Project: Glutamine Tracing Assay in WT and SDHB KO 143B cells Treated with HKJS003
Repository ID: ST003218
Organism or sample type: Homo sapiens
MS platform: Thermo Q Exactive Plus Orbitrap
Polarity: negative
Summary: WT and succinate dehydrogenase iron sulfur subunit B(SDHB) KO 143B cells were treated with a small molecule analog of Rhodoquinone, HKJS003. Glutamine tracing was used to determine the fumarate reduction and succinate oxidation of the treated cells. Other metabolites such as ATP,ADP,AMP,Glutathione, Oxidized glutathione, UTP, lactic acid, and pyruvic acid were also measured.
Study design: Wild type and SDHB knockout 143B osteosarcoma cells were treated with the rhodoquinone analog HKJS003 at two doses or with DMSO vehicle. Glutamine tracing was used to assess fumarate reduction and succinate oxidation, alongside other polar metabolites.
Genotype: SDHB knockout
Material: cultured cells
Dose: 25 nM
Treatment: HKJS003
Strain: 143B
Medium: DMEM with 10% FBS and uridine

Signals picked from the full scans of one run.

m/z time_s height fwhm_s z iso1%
169.051 444 1.3e5 39 - -
182.047 444 1.1e5 29 - -
203.057 444 1.0e5 32 - -
141.030 444 9.3e4 19 - -
362.957 444 8.4e4 6 - -
209.787 444 6.7e4 7 - -
254.882 444 5.9e4 7 - -
252.884 444 4.6e4 9 - -
251.128 444 4.5e4 13 - -
303.002 444 2.5e5 10 1 6
318.010 444 2.1e5 8 - -
116.024 445 3.3e5 30 - -
120.019 445 1.9e5 23 - -
200.806 445 1.5e5 25 - -
151.062 445 1.4e5 45 - -
199.062 445 1.3e5 32 - -
107.037 445 1.2e5 13 - -
149.054 445 9.5e4 30 - -
118.004 445 8.7e4 10 - -
202.803 445 8.7e4 22 - -
284.115 445 8.6e4 9 - -
219.088 445 8.5e4 22 - -
227.070 445 8.5e4 4 - -
220.084 445 7.9e4 13 - -
155.045 445 7.8e4 7 - -
438.985 445 7.5e4 8 - -
144.019 445 7.5e4 9 - -
72.008 445 6.3e4 6 - -
239.004 445 6.3e4 26 - -
136.862 445 5.7e4 12 - -
284.033 445 7.6e4 9 - -
464.981 445 4.5e4 9 - -
168.831 447 2.8e5 20 - -
136.876 447 1.8e5 12 - -
144.865 447 1.4e5 22 - -
201.088 447 1.2e5 12 - -
212.928 447 1.0e5 20 - -
369.128 447 9.2e4 19 1 17
253.121 447 8.3e4 42 - -
328.115 447 4.6e4 14 - -
192.051 448 1.8e5 12 - -
138.874 448 1.5e5 14 - -
252.055 448 1.4e5 9 - -
117.020 448 1.3e5 9 - -
349.017 448 1.2e5 7 - -
244.167 448 8.7e4 13 - -
302.990 448 6.8e4 9 - -
153.030 448 6.4e4 9 - -
338.966 448 1.3e5 7 - -
340.963 448 1.2e5 7 - -
426.994 448 6.2e4 9 - -
114.030 450 2.7e5 13 - -
331.919 450 2.4e5 19 - -
174.946 450 1.7e5 16 - -
406.903 450 1.7e5 19 - -
210.842 450 1.5e5 19 - -
97.003 450 1.4e5 19 - -
116.003 450 9.7e4 16 - -
208.845 450 9.2e4 9 - -
383.143 450 8.2e4 22 - -
118.000 450 7.8e4 7 - -
232.094 450 7.1e4 16 - -
159.905 450 6.2e4 7 - -
326.760 450 5.5e4 17 - -
388.023 450 4.5e4 14 - -
284.775 450 6.3e4 22 - -
286.772 450 4.8e4 20 - -
370.012 450 4.6e4 16 - -
363.023 451 3.0e5 15 - -
169.097 451 2.9e5 19 - -
329.923 451 2.3e5 19 - -
150.886 451 2.2e5 26 - -
257.925 451 2.0e5 17 - -
145.061 451 1.8e5 16 - -
193.013 451 1.7e5 14 - -
259.921 451 1.5e5 16 - -
132.945 451 1.4e5 14 - -
255.100 451 1.0e5 6 - -
232.084 451 9.5e4 22 - -
337.898 451 8.6e4 19 - -
220.048 452 2.0e5 14 1 23
389.020 452 8.8e4 12 - -
219.052 452 8.6e4 17 - -
277.932 452 8.4e4 17 - -
362.027 452 7.5e4 17 - -
302.928 452 6.7e4 14 - -
152.072 452 6.5e4 14 - -
371.137 452 6.2e4 12 - -
338.895 452 5.6e4 17 - -
390.886 452 4.8e4 17 - -
126.055 452 4.8e4 7 - -
407.902 452 4.7e4 19 - -
267.035 453 1.0e5 14 - -
441.001 453 6.2e4 14 - -
445.158 453 5.6e4 12 - -
206.072 454 1.2e5 16 - -
163.039 454 8.8e4 23 - -
371.009 454 8.7e4 15 - -
115.014 454 6.8e4 6 - -
316.902 454 5.9e4 14 - -
